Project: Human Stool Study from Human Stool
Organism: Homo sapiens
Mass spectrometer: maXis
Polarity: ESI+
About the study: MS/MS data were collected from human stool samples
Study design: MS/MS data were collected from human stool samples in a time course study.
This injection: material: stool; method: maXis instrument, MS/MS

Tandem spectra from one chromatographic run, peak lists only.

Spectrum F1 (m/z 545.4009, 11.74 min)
m/z	intensity
107.0862	0.11
220.9538	0.09
248.1017	0.09
250.9748	0.10
253.1144	0.09
258.9283	0.12
272.0541	0.12
278.0008	0.11
280.0793	0.09
302.7071	0.09
314.8159	0.09
317.1960	0.10
323.2586	0.11
327.2270	0.10
341.8964	0.10
345.2344	0.10
351.2361	0.10
361.1698	0.11
363.0118	0.09
372.9099	0.09
379.1736	0.11
407.2168	0.09
416.8559	0.10
461.2191	0.14
484.3051	0.11
494.2461	0.11
542.4201	0.09
545.4034	1.00

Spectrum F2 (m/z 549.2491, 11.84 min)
m/z	intensity
121.1058	0.09
133.0869	0.05
185.1388	0.06
196.0152	0.05
203.0739	0.06
213.0290	0.05
214.8333	0.05
244.0729	0.06
247.1382	0.06
265.0733	0.05
293.2508	0.06
298.1660	0.05
299.1175	0.05
309.2296	0.06
318.1681	0.06
322.2729	0.05
328.0687	0.06
371.7553	0.05
383.1316	0.06
403.1555	0.05
433.2347	0.06
434.1744	0.05
450.2751	0.07
490.2310	0.05
521.2589	0.09
522.2622	0.05
524.2650	0.05
549.2491	1.00

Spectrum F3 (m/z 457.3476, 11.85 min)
m/z	intensity
129.9095	0.07
140.0647	0.09
149.0569	0.09
153.0192	0.07
159.1178	0.10
163.9709	0.10
172.1337	0.07
175.1432	0.08
176.9771	0.09
178.8321	0.09
184.8900	0.08
197.1132	0.07
199.9391	0.09
201.1805	0.07
212.0570	0.09
234.0634	0.09
240.8201	0.07
270.9469	0.08
274.2254	0.08
275.1248	0.09
283.2685	0.08
321.1997	0.07
326.2172	0.08
326.8242	0.11
337.2773	0.07
373.2323	0.08
412.3792	0.08
457.3482	1.00

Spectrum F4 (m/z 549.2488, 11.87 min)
m/z	intensity
142.9447	0.06
189.0895	0.06
190.9445	0.05
204.0212	0.07
215.1598	0.08
224.0433	0.08
239.0098	0.06
246.9446	0.07
258.1611	0.06
268.0493	0.06
269.9990	0.06
274.8974	0.06
298.9630	0.06
303.2780	0.06
327.1658	0.06
327.2219	0.12
335.1743	0.08
352.7575	0.06
353.2953	0.08
360.2486	0.09
392.3020	0.07
429.9725	0.06
434.2532	0.06
449.0487	0.06
509.0127	0.07
521.2545	0.09
538.2108	0.07
549.2457	1.00

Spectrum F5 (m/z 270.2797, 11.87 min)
m/z	intensity
95.0843	0.13
97.0627	0.13
105.0703	0.17
109.1061	0.12
111.0767	0.29
116.1097	0.12
133.0640	0.11
137.0984	0.24
142.9970	0.13
155.0767	0.12
157.1039	0.13
163.1120	0.22
169.1068	0.12
173.1370	0.11
175.1103	0.11
177.1218	0.11
183.1186	0.12
187.1468	0.14
188.9037	0.12
189.1797	0.12
197.0937	0.11
199.1532	0.11
201.1657	0.11
213.1564	0.18
221.0957	0.13
225.1574	0.11
231.1781	0.11
270.2816	1.00

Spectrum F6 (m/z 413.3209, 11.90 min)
m/z	intensity
123.1178	0.10
142.0834	0.09
142.9471	0.09
144.9720	0.08
149.1347	0.09
161.1240	0.09
175.1144	0.16
180.1025	0.09
187.1431	0.09
188.0197	0.09
189.1716	0.09
196.1127	0.12
197.1273	0.14
224.1624	0.09
236.7994	0.10
250.2983	0.08
256.2136	0.08
284.0621	0.09
298.1594	0.09
305.8138	0.09
311.1939	0.10
345.2382	0.09
357.2331	0.08
365.1587	0.09
367.1479	0.08
381.2628	0.11
389.8846	0.10
413.3243	1.00

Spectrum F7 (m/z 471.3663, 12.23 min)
m/z	intensity
136.0293	0.10
169.0161	0.10
170.9650	0.10
182.9924	0.10
184.8957	0.09
205.9693	0.11
208.1418	0.12
210.9733	0.11
223.1667	0.12
225.0414	0.10
239.0900	0.10
239.8374	0.10
241.9322	0.09
242.8544	0.14
256.1660	0.09
284.8099	0.10
289.3194	0.11
294.1301	0.09
301.1463	0.11
329.8213	0.11
337.1682	0.10
357.2409	0.11
404.2624	0.10
423.2523	0.11
426.2961	0.10
434.2165	0.13
468.3029	0.09
471.3641	1.00

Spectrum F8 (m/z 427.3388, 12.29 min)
m/z	intensity
90.9210	0.10
100.9783	0.14
121.0994	0.10
125.9908	0.10
127.0730	0.12
133.1055	0.12
135.1197	0.10
159.1156	0.10
165.0983	0.11
167.0912	0.11
172.0949	0.11
172.9747	0.10
174.9883	0.11
175.1041	0.10
192.9994	0.12
198.0691	0.11
198.9682	0.10
205.0221	0.10
207.0908	0.10
215.8926	0.12
261.1146	0.10
270.9278	0.10
310.8261	0.10
311.8187	0.11
324.3174	0.10
365.2046	0.15
425.2847	0.14
427.3359	1.00

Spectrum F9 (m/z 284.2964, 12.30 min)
m/z	intensity
51.0170	0.12
106.0767	0.10
117.0706	0.10
121.0983	0.13
133.1018	0.22
134.0957	0.15
135.0800	0.17
135.0990	0.11
144.1409	0.12
145.1022	0.22
149.1057	0.10
158.0767	0.10
159.1105	0.13
171.1204	0.11
175.1078	0.11
185.1325	0.10
195.0594	0.12
201.0484	0.10
210.8815	0.22
229.1918	0.12
231.1838	0.11
235.9064	0.15
238.8810	0.14
245.2331	0.11
269.2271	0.22
282.2205	0.17
282.2562	0.10
284.2948	1.00

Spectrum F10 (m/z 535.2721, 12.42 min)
m/z	intensity
151.0126	0.01
184.9448	0.01
185.8868	0.01
245.2336	0.01
255.9249	0.01
280.9426	0.01
303.0161	0.01
309.2274	0.01
325.0087	0.01
329.0573	0.01
349.8194	0.01
396.3690	0.01
447.2276	0.02
447.2390	0.03
461.3146	0.01
462.2413	0.02
463.2907	0.01
464.2921	0.03
475.2855	0.01
476.2598	0.04
477.2607	0.01
492.2595	0.01
506.2305	0.02
507.2332	0.01
507.2741	0.04
520.2558	0.03
533.3679	0.01
535.2720	1.00

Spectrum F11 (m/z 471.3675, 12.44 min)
m/z	intensity
120.9509	0.08
121.1105	0.10
127.0912	0.08
135.0738	0.10
144.0023	0.08
153.1034	0.07
161.0398	0.10
170.9108	0.08
187.0376	0.09
188.0475	0.07
224.0620	0.07
232.9617	0.07
253.1184	0.07
264.9741	0.08
270.1012	0.08
276.1390	0.08
297.8206	0.08
300.3438	0.09
302.2104	0.07
330.0099	0.07
345.2061	0.10
345.2417	0.07
381.3999	0.08
405.1751	0.08
412.3728	0.07
423.2738	0.07
426.4367	0.08
471.3662	1.00

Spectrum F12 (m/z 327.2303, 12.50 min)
m/z	intensity
93.0718	0.09
102.0942	0.12
121.0712	0.09
121.1062	0.15
122.1036	0.09
137.9560	0.10
147.1104	0.09
149.1328	0.10
157.0989	0.09
171.0070	0.11
194.0036	0.10
202.0846	0.12
215.1052	0.10
221.8686	0.12
223.2149	0.10
231.1269	0.11
251.9056	0.10
256.8926	0.12
261.9009	0.13
269.8009	0.10
269.9021	0.10
275.9277	0.09
284.3010	0.10
285.2772	0.09
287.9390	0.11
295.1340	0.09
325.2154	0.18
327.2308	1.00

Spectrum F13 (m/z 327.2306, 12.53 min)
m/z	intensity
95.0808	0.10
98.9613	0.09
100.9566	0.10
109.1016	0.12
133.0967	0.10
145.1018	0.11
147.0068	0.09
151.1496	0.10
158.0122	0.09
161.0122	0.11
165.1216	0.09
180.9952	0.08
184.8909	0.11
190.9976	0.11
199.8866	0.12
202.0988	0.11
202.1327	0.08
204.8719	0.08
206.9541	0.08
208.9807	0.14
222.8617	0.10
228.8901	0.13
239.1184	0.13
243.8847	0.08
245.9191	0.09
256.8842	0.10
303.2931	0.11
327.2305	1.00

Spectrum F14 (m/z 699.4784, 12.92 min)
m/z	intensity
117.0889	0.18
155.0006	0.10
157.1063	0.15
175.1346	0.21
182.8960	0.10
186.1253	0.11
215.1462	0.14
271.0526	0.12
321.1474	0.12
332.2125	0.15
366.9814	0.10
373.2375	0.14
385.9708	0.10
444.9276	0.09
447.3011	0.17
486.7551	0.10
498.6503	0.14
505.3318	0.10
535.4586	0.11
538.7292	0.10
563.3647	0.18
563.4023	0.10
565.3904	0.10
582.3417	0.10
594.4195	0.10
606.0682	0.10
628.5780	0.10
699.4801	1.00

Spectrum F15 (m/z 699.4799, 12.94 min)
m/z	intensity
122.0333	0.08
157.1164	0.07
162.9094	0.09
170.9655	0.07
174.9888	0.07
177.1093	0.08
188.0204	0.07
213.1217	0.07
255.1535	0.08
301.1058	0.09
311.3019	0.08
331.2095	0.07
341.2366	0.08
374.2024	0.07
385.1749	0.08
387.4683	0.08
389.2584	0.13
395.9183	0.08
447.2930	0.13
448.3001	0.07
484.6834	0.08
505.3325	0.08
522.6939	0.07
564.3942	0.09
619.3989	0.08
679.4458	0.07
681.5070	0.08
699.4760	1.00

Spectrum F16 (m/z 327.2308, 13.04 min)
m/z	intensity
93.0354	0.10
95.0846	0.09
102.0901	0.10
109.1019	0.10
114.9584	0.11
124.0914	0.14
133.9741	0.09
137.1284	0.11
165.1113	0.09
172.9856	0.08
177.1621	0.10
180.8668	0.08
206.8767	0.10
208.1022	0.09
210.8845	0.09
215.8872	0.10
220.8762	0.10
222.1647	0.09
228.8956	0.10
233.9029	0.12
243.8854	0.10
256.8830	0.10
267.0132	0.09
267.1074	0.09
271.1116	0.10
286.2852	0.10
325.2167	0.16
327.2292	1.00

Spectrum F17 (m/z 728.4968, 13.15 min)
m/z	intensity
117.0936	0.06
157.1047	0.06
175.1345	0.08
185.1152	0.06
186.1335	0.06
215.1430	0.05
233.1785	0.05
234.1792	0.05
244.1702	0.06
265.1164	0.05
299.2012	0.05
323.7961	0.05
350.2730	0.05
399.3188	0.05
434.3128	0.06
447.5437	0.05
505.3360	0.07
506.3228	0.05
544.8829	0.05
563.3845	0.05
564.3748	0.07
589.5109	0.05
647.8606	0.05
672.7908	0.06
678.4587	0.06
685.4351	0.06
724.7696	0.05
728.4998	1.00

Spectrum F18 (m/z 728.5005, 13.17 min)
m/z	intensity
117.0906	0.06
157.1014	0.08
177.1251	0.09
186.1165	0.09
192.9529	0.09
235.1270	0.06
302.7083	0.08
388.7056	0.06
389.2410	0.14
390.2512	0.09
398.3702	0.07
407.2345	0.06
407.9809	0.07
411.0662	0.06
411.2878	0.06
447.2964	0.10
455.1917	0.06
471.2641	0.07
503.4293	0.06
505.3401	0.09
506.4394	0.06
622.4182	0.06
662.8466	0.07
663.4659	0.06
680.4800	0.09
708.5775	0.06
712.5090	0.07
728.4985	1.00

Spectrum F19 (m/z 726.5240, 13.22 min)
m/z	intensity
108.0804	0.38
117.0865	0.36
215.1601	0.41
233.1768	0.38
244.1620	0.53
273.1861	0.44
279.2128	0.45
289.1409	0.51
316.2047	0.38
331.2119	0.79
343.2184	0.65
407.2544	0.41
412.2746	0.48
447.1822	0.40
447.3020	0.77
448.3069	0.48
469.7678	0.38
488.3353	0.38
505.3333	0.68
506.3335	0.65
520.3332	0.41
561.0648	0.44
563.3808	1.00
564.3851	0.44
600.2397	0.38
622.4291	0.62
686.4444	0.69
691.4382	0.52

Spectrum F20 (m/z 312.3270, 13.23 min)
m/z	intensity
102.0921	0.07
113.0440	0.08
116.1105	0.24
116.9834	0.08
120.9771	0.07
125.0601	0.08
130.1411	0.06
131.0065	0.08
137.1004	0.07
143.9593	0.07
143.9832	0.08
147.0789	0.09
149.1327	0.07
167.0427	0.08
174.9939	0.06
184.8880	0.09
190.0891	0.10
202.1777	0.09
218.9852	0.08
231.1448	0.06
256.1219	0.06
271.1442	0.06
287.0591	0.06
288.9819	0.07
295.2225	0.09
298.1465	0.07
310.3094	0.10
312.3290	1.00

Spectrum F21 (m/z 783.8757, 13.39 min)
m/z	intensity
117.0898	0.20
157.0988	0.21
186.1214	0.23
313.1938	0.19
322.1992	0.19
351.2201	0.19
380.2487	0.47
380.3251	0.16
389.2518	0.31
390.2608	0.17
408.2549	0.17
410.2561	0.17
429.2826	0.19
438.2891	0.23
438.7921	0.18
447.2927	0.35
467.3022	0.32
467.8113	0.26
496.3297	0.34
505.3397	0.29
554.3788	0.33
612.4135	0.18
621.4035	0.37
641.9107	0.20
642.4265	0.19
680.4525	0.18
737.5144	0.23
783.8766	1.00

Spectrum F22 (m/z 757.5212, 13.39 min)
m/z	intensity
97.0641	0.05
117.0912	0.08
157.1026	0.05
175.1334	0.05
177.1257	0.08
186.1261	0.07
215.1511	0.09
273.1801	0.05
313.2052	0.06
327.2387	0.05
331.2174	0.08
389.2513	0.15
390.2547	0.07
447.2857	0.11
448.3058	0.06
465.0704	0.05
467.2998	0.07
468.7212	0.05
503.3206	0.05
505.3365	0.08
553.3713	0.06
554.3776	0.05
561.3590	0.06
612.4088	0.05
621.4291	0.06
677.7855	0.05
755.4583	0.07
757.5228	1.00

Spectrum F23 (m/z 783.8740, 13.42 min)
m/z	intensity
117.0901	0.18
157.1263	0.16
175.1336	0.27
186.1278	0.25
215.1168	0.17
233.1812	0.20
244.1689	0.27
302.2021	0.24
313.2048	0.17
351.2322	0.21
380.2309	0.18
390.3020	0.15
409.2639	0.36
409.7741	0.15
467.3074	0.42
467.8101	0.16
468.3173	0.15
496.3325	0.26
505.3337	0.21
525.8591	0.27
554.3704	0.18
555.3868	0.15
583.3969	0.18
612.4152	0.19
621.4313	0.25
632.9276	0.22
679.4629	0.29
783.8744	1.00

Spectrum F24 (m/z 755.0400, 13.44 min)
m/z	intensity
117.0889	0.35
157.1231	0.37
175.1331	0.43
186.1245	0.63
197.1124	0.31
233.1734	0.30
255.1544	0.33
275.0927	0.25
284.8095	0.31
291.2251	0.30
302.2170	0.26
313.2020	0.26
331.2136	0.50
345.7748	0.27
371.2419	0.41
387.2328	0.28
389.2556	0.56
390.2505	0.28
447.2937	0.52
467.2932	0.35
505.3284	1.00
506.3451	0.42
563.3644	0.39
564.3831	0.35
622.4249	0.39
679.4693	0.57
737.5070	0.35
738.5038	0.27

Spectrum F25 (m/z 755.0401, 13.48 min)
m/z	intensity
117.0937	0.52
157.1053	0.44
175.1348	0.40
177.1151	0.50
197.1195	0.45
215.1435	0.55
244.1669	0.39
331.2096	0.29
367.3087	0.30
371.2326	0.53
373.2307	0.44
389.2509	0.68
445.2809	0.30
447.2885	0.73
448.2956	0.44
505.3354	1.00
506.3400	0.33
519.3401	0.30
525.3438	0.28
563.3888	0.33
612.4067	0.29
621.4255	0.68
622.4120	0.38
679.4564	0.54
680.4591	0.29
688.9204	0.32
737.5041	0.48
738.5078	0.36

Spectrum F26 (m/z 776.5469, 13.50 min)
m/z	intensity
117.0902	0.94
157.1240	0.58
175.1354	0.48
186.1239	0.95
233.1779	0.55
342.2167	0.43
371.2414	0.43
380.2506	0.46
389.2462	0.41
409.2732	0.56
429.2773	0.53
438.2862	0.72
438.7893	0.96
447.2933	0.83
467.3123	0.41
467.8054	0.47
496.3374	1.00
496.8323	0.45
505.3350	0.47
506.3322	0.62
525.3488	0.65
525.8558	0.59
554.3725	0.41
554.8685	0.42
583.4019	0.49
612.4150	0.52
621.4141	0.46
737.5006	0.59

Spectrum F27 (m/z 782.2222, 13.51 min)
m/z	intensity
175.1357	0.56
186.1283	0.79
273.1816	0.58
331.2157	0.42
380.2511	0.55
380.2587	0.36
389.2527	0.35
409.2697	0.86
429.2858	0.42
438.2885	0.49
438.7956	0.48
447.2998	0.72
467.3130	0.79
467.8091	0.54
468.3134	0.33
496.3307	1.00
496.8299	0.40
505.3359	0.33
525.3519	0.76
525.8489	0.35
554.3696	0.32
563.3817	0.33
583.3898	0.73
583.8883	0.50
632.4310	0.37
679.4607	0.39
737.5051	0.55
738.4989	0.53

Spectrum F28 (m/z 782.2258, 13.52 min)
m/z	intensity
117.0906	0.82
157.1242	0.46
175.1323	0.81
233.1737	0.46
244.1669	0.57
322.2051	0.61
371.2446	0.43
380.2465	0.72
389.2554	0.50
409.2727	0.79
409.7667	0.66
438.2901	0.86
445.2705	0.48
447.3000	0.70
467.3107	1.00
467.8124	0.68
496.3284	0.64
496.8391	0.53
505.3357	0.50
525.3470	0.77
554.3766	0.62
554.8778	0.51
583.3770	0.44
583.4080	0.51
583.8805	0.46
612.4335	0.46
679.4604	0.74
680.4651	0.45

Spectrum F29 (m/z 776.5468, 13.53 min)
m/z	intensity
117.0915	0.50
157.1238	0.38
175.1311	0.77
186.1263	0.44
233.1764	0.84
273.1857	0.55
313.2001	0.44
380.2466	1.00
380.7474	0.42
389.2479	0.57
409.2688	0.43
409.7659	0.46
438.2869	0.58
438.7936	0.66
447.2905	0.91
467.3110	0.56
467.8077	0.87
496.3321	0.53
496.8347	0.61
505.3351	0.82
525.3484	0.61
525.8461	0.71
554.3679	0.80
563.3724	0.38
583.3940	0.56
583.8893	0.53
680.4675	0.45
737.5063	0.60

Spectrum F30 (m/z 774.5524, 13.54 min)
m/z	intensity
108.0856	0.32
115.0763	0.40
117.0921	0.50
157.1053	0.38
175.1340	0.43
215.1459	0.39
244.1628	0.39
273.1900	0.42
351.2234	0.55
371.2434	0.35
380.2498	0.63
389.2545	0.47
409.2647	0.97
409.7688	0.34
438.2890	0.74
438.7858	0.77
447.2929	0.80
466.3027	0.32
467.3067	0.74
496.3244	1.00
496.8269	0.36
505.3338	0.62
516.3487	0.32
525.3503	0.70
554.3728	0.64
563.3862	0.33
621.4164	0.32
737.5023	0.34

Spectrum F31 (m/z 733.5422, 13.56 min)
m/z	intensity
117.0936	0.10
133.0896	0.13
157.1211	0.10
158.9603	0.11
178.0918	0.10
193.1985	0.09
195.1484	0.13
307.1925	0.10
315.1836	0.09
321.2505	0.11
341.1882	0.13
367.2826	0.10
385.2874	0.10
396.7407	0.18
414.2798	0.09
416.9502	0.11
434.2502	0.11
445.1286	0.11
507.1273	0.10
545.3601	0.16
567.2585	0.09
641.2289	0.09
659.1711	0.14
679.3851	0.09
692.3733	0.11
729.8400	0.09
731.5057	0.26
733.5439	1.00

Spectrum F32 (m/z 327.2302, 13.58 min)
m/z	intensity
115.9712	0.09
116.1078	0.08
126.9589	0.09
132.0483	0.10
156.0988	0.07
156.1399	0.10
158.1494	0.09
163.1477	0.08
166.0960	0.08
169.0163	0.08
183.1137	0.08
186.1929	0.09
192.8754	0.14
215.8941	0.08
235.9076	0.07
238.0710	0.09
245.1929	0.08
250.0630	0.09
258.8905	0.08
262.9102	0.08
263.8923	0.10
284.2863	0.09
285.2798	0.09
287.1802	0.07
324.3266	0.11
325.2191	0.08
325.3300	0.11
327.2316	1.00

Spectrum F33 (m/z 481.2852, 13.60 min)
m/z	intensity
123.1159	0.20
125.1291	0.10
140.0685	0.13
167.0324	0.10
195.0319	0.09
207.0653	0.12
214.0975	0.09
242.8517	0.11
265.0450	0.10
269.0012	0.09
275.1190	0.09
275.2905	0.12
289.2489	0.10
291.0976	0.09
300.8054	0.14
325.0238	0.09
325.2066	0.09
343.1591	0.11
343.2231	0.11
365.2963	0.09
416.1106	0.10
446.4045	0.10
461.4294	0.20
462.4196	0.09
465.2268	0.10
479.1367	0.13
479.4266	0.11
481.2874	1.00

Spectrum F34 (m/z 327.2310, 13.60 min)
m/z	intensity
100.0756	0.12
102.0941	0.12
107.0639	0.11
107.0865	0.14
111.1205	0.09
115.9643	0.09
116.1142	0.15
124.0816	0.10
135.1291	0.09
159.1634	0.10
161.1356	0.12
165.1147	0.11
168.0486	0.10
183.1084	0.09
190.0973	0.10
207.1254	0.10
207.1826	0.12
210.0767	0.12
223.1998	0.09
229.0763	0.13
246.2243	0.09
251.9211	0.09
258.8906	0.09
284.2950	0.11
314.2774	0.10
325.2226	0.14
325.3238	0.14
327.2308	1.00

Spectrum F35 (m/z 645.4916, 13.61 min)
m/z	intensity
105.0740	0.04
124.0905	0.05
185.8947	0.03
201.1332	0.04
208.0361	0.03
208.1221	0.03
219.1764	0.03
289.1508	0.03
294.9016	0.03
303.1785	0.03
309.2026	0.03
313.0207	0.03
313.1790	0.04
331.1770	0.03
366.2201	0.03
373.2260	0.03
391.2015	0.03
414.4781	0.03
444.9190	0.04
446.1693	0.03
475.2591	0.03
475.3501	0.03
516.2961	0.03
523.3250	0.03
603.2916	0.03
629.4302	0.03
643.4455	0.04
645.4913	1.00

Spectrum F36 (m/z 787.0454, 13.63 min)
m/z	intensity
117.0902	0.07
157.1022	0.07
159.8664	0.06
175.1362	0.05
179.0704	0.06
186.1240	0.13
215.1429	0.07
389.2502	0.07
447.2924	0.18
476.2780	0.05
489.3325	0.06
505.3391	0.07
561.3773	0.06
563.3806	0.06
679.4670	0.08
738.5024	0.08
777.9054	0.06
783.5358	0.44
783.7294	0.05
783.7737	0.08
783.8759	0.83
783.9765	0.07
784.2107	0.66
784.5445	0.53
784.8812	0.32
785.2160	0.12
785.5217	0.07
787.0438	1.00

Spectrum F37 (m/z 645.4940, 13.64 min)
m/z	intensity
133.0874	0.12
170.9653	0.08
190.0261	0.10
197.0162	0.09
210.0191	0.07
211.0516	0.08
275.9472	0.09
289.1069	0.08
289.2523	0.10
315.1379	0.09
317.1949	0.07
324.9414	0.08
343.2130	0.22
362.8462	0.09
364.8557	0.08
375.2369	0.09
405.8033	0.10
422.0189	0.10
443.1337	0.07
463.1647	0.09
475.3112	0.07
533.8038	0.08
542.9263	0.08
632.4409	0.07
633.0959	0.07
642.4479	0.09
643.5870	0.09
645.4928	1.00

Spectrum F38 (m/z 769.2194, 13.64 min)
m/z	intensity
99.0798	0.28
108.0863	0.49
115.0767	0.26
117.0909	0.60
136.1130	0.18
137.1076	0.22
157.1220	0.38
166.1276	0.27
175.1328	1.00
177.1187	0.25
186.2038	0.17
195.1475	0.45
215.1482	0.31
233.1763	0.37
273.1968	0.18
291.2210	0.19
387.2447	0.21
389.2498	0.30
429.2926	0.20
447.2906	0.44
505.3369	0.51
545.3679	0.22
563.3860	0.23
564.3831	0.20
621.4192	0.24
622.4131	0.26
679.4592	0.27
737.5145	0.19

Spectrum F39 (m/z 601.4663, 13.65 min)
m/z	intensity
107.9646	0.03
152.1162	0.03
159.1058	0.02
167.1018	0.02
180.0202	0.03
180.9816	0.02
195.0014	0.02
197.0044	0.02
209.0695	0.03
224.0470	0.03
224.8659	0.03
229.0312	0.03
263.0167	0.02
273.1083	0.03
283.1891	0.03
301.2193	0.03
368.9297	0.02
374.2442	0.02
448.7174	0.03
457.4885	0.03
467.0916	0.02
468.1447	0.03
487.7641	0.03
582.9221	0.03
597.2238	0.03
599.3241	0.03
599.5334	0.02
601.4649	1.00

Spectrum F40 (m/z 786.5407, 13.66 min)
m/z	intensity
117.0920	0.06
157.1033	0.08
157.1194	0.07
175.1322	0.05
215.1464	0.04
313.2013	0.05
389.2499	0.10
410.2614	0.04
429.2773	0.05
447.2899	0.08
448.2903	0.04
496.3277	0.03
505.3358	0.05
506.3412	0.04
563.3776	0.06
621.4208	0.05
622.4291	0.05
679.4683	0.04
680.4663	0.08
737.5010	0.05
783.5413	0.38
783.8726	0.51
783.9670	0.06
784.2073	0.47
784.5432	0.35
784.8779	0.14
784.9572	0.05
786.5427	1.00

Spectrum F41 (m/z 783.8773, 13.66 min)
m/z	intensity
115.0763	0.07
117.0908	0.13
157.1050	0.12
175.1353	0.14
186.1264	0.10
215.1465	0.13
273.1852	0.06
313.1974	0.09
380.2433	0.13
389.2519	0.16
409.2681	0.21
438.2873	0.09
438.7909	0.08
447.2921	0.18
467.3112	0.16
496.3316	0.09
496.8315	0.07
505.3382	0.13
506.3393	0.08
525.3571	0.11
554.3723	0.06
554.8821	0.08
563.3771	0.10
621.4189	0.09
622.4219	0.08
680.4712	0.06
737.5058	0.11
783.8754	1.00

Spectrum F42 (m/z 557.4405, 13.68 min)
m/z	intensity
113.0736	0.02
130.1071	0.02
229.2570	0.02
243.0873	0.02
272.9639	0.02
275.2511	0.02
289.0665	0.01
295.1509	0.01
307.2625	0.02
312.1247	0.02
321.2390	0.01
327.2174	0.01
327.3035	0.01
331.7345	0.02
346.7885	0.02
373.2221	0.01
378.3663	0.01
387.0884	0.01
404.7350	0.01
407.0818	0.02
413.2531	0.01
418.2545	0.02
438.7481	0.01
457.5354	0.01
555.2352	0.01
555.3886	0.02
555.4686	0.02
557.4403	1.00

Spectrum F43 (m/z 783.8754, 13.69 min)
m/z	intensity
117.0893	0.14
157.1016	0.08
175.1340	0.14
186.1264	0.14
215.1497	0.10
233.1761	0.09
371.2379	0.11
380.2479	0.12
389.2514	0.19
390.2513	0.10
409.2697	0.17
438.2870	0.16
438.7947	0.17
447.2909	0.21
467.3130	0.14
467.8058	0.11
496.3277	0.13
496.8376	0.12
505.3358	0.15
525.3578	0.11
554.3752	0.09
563.3776	0.12
621.4172	0.15
622.4227	0.08
679.4634	0.15
680.4722	0.08
737.4984	0.14
783.8739	1.00

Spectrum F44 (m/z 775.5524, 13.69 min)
m/z	intensity
117.0913	0.43
157.1045	0.46
157.1207	0.61
175.1336	0.61
186.1235	0.51
215.1423	0.36
233.1787	0.65
244.1623	0.34
313.1994	0.37
380.2461	0.44
389.2532	0.66
409.2681	0.60
409.7645	0.39
438.2857	0.80
439.2931	0.33
447.2939	1.00
467.3105	0.81
496.3313	0.69
496.8331	0.38
505.3356	0.74
525.3521	0.66
525.8540	0.42
554.3732	0.36
563.3810	0.54
612.4120	0.35
621.4172	0.38
679.4559	0.46
737.5113	0.36

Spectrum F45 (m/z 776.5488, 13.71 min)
m/z	intensity
115.0762	0.33
117.0908	0.71
157.1249	0.39
159.1397	0.38
175.1340	0.69
233.1752	0.40
313.2007	0.34
371.2382	0.39
380.2478	0.40
380.7456	0.31
389.2518	0.69
409.2666	0.60
409.7711	0.51
429.2883	0.35
438.2907	0.59
438.7914	0.34
447.2937	1.00
467.3090	0.83
467.8110	0.51
496.3282	0.66
505.3350	0.70
506.3388	0.33
525.3542	0.57
554.3705	0.41
563.3795	0.63
621.4218	0.53
679.4595	0.49
737.5016	0.43

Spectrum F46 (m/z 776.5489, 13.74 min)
m/z	intensity
115.0748	0.45
117.0918	0.71
157.1027	0.54
175.1336	0.45
186.1246	0.44
215.1438	0.39
233.1744	0.51
313.1997	0.44
331.2108	0.42
342.2273	0.39
351.2249	0.40
380.2461	0.51
389.2521	0.79
409.2701	1.00
409.7691	0.50
438.2867	0.65
438.7909	0.58
447.2919	0.82
467.3097	0.56
467.8123	0.54
496.3333	1.00
505.3381	0.62
525.3539	0.62
563.3826	0.63
612.4172	0.39
621.4196	0.45
679.4641	0.35
737.5010	0.35

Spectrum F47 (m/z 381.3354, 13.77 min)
m/z	intensity
91.0482	0.05
112.1223	0.08
121.0995	0.06
129.0459	0.06
143.0854	0.06
161.9643	0.07
167.9921	0.09
173.0979	0.07
195.0652	0.05
201.0882	0.05
214.2575	0.05
216.0974	0.07
216.1529	0.07
244.1607	0.06
246.0809	0.06
261.2178	0.07
303.1508	0.05
305.1858	0.05
311.1491	0.06
321.1936	0.05
338.3228	0.05
343.2068	0.07
345.2317	0.05
348.2335	0.06
361.1842	0.05
376.1500	0.05
379.2316	0.07
381.3376	1.00

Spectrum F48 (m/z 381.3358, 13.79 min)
m/z	intensity
111.0347	0.09
111.1185	0.14
137.0911	0.11
151.1518	0.14
163.1148	0.11
169.0009	0.12
170.1605	0.13
201.0600	0.13
207.0911	0.17
211.0892	0.11
220.1073	0.10
240.1489	0.11
264.8413	0.15
269.1904	0.11
275.2381	0.11
291.1588	0.10
295.0996	0.13
295.1235	0.11
303.1508	0.14
312.2546	0.11
315.2155	0.13
319.1060	0.12
340.3995	0.12
341.3720	0.11
343.2587	0.17
347.2920	0.12
379.1863	0.11
381.3357	1.00

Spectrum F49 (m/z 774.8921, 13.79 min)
m/z	intensity
117.0911	1.00
175.1330	0.61
186.1257	0.81
313.2012	0.29
331.2097	0.30
351.2318	0.31
371.2412	0.36
380.2443	0.49
380.7492	0.35
389.2526	0.72
409.2668	0.67
409.7710	0.38
438.2905	0.88
438.7885	0.38
447.2940	0.63
448.2959	0.33
467.3080	0.95
467.8067	0.44
496.3319	0.55
496.8338	0.43
505.3357	0.57
525.3507	0.57
525.8580	0.51
563.3806	0.45
583.3939	0.30
621.4139	0.42
679.4587	0.38
737.5092	0.39

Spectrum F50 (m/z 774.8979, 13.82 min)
m/z	intensity
115.0774	0.36
117.0907	0.50
157.1220	0.45
175.1342	0.42
186.1253	0.55
233.1745	0.25
371.2422	0.25
380.2484	0.46
389.2520	0.47
409.2659	0.27
409.7706	0.35
429.2802	0.31
438.2887	1.00
438.7877	0.33
447.2941	0.44
448.2971	0.29
467.3118	0.58
467.8123	0.60
496.3343	0.60
505.3360	0.47
525.3560	0.44
525.8503	0.26
554.3721	0.41
563.3802	0.34
583.3983	0.44
641.4424	0.26
679.4590	0.26
737.5015	0.32

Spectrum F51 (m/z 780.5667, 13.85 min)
m/z	intensity
117.0903	0.47
175.1341	0.47
186.1234	0.35
244.1683	0.30
313.2015	0.28
371.2401	0.38
380.2472	0.49
389.2500	0.63
409.2671	0.41
438.2880	0.79
438.7919	0.65
447.2964	0.68
467.3090	0.50
467.8152	0.48
496.3322	1.00
496.8336	0.51
505.3374	0.49
525.3542	0.34
525.8494	0.58
526.3525	0.27
554.3694	0.62
583.3859	0.36
583.8977	0.50
621.4238	0.32
641.9441	0.31
679.4597	0.49
737.4994	0.31
738.5147	0.29
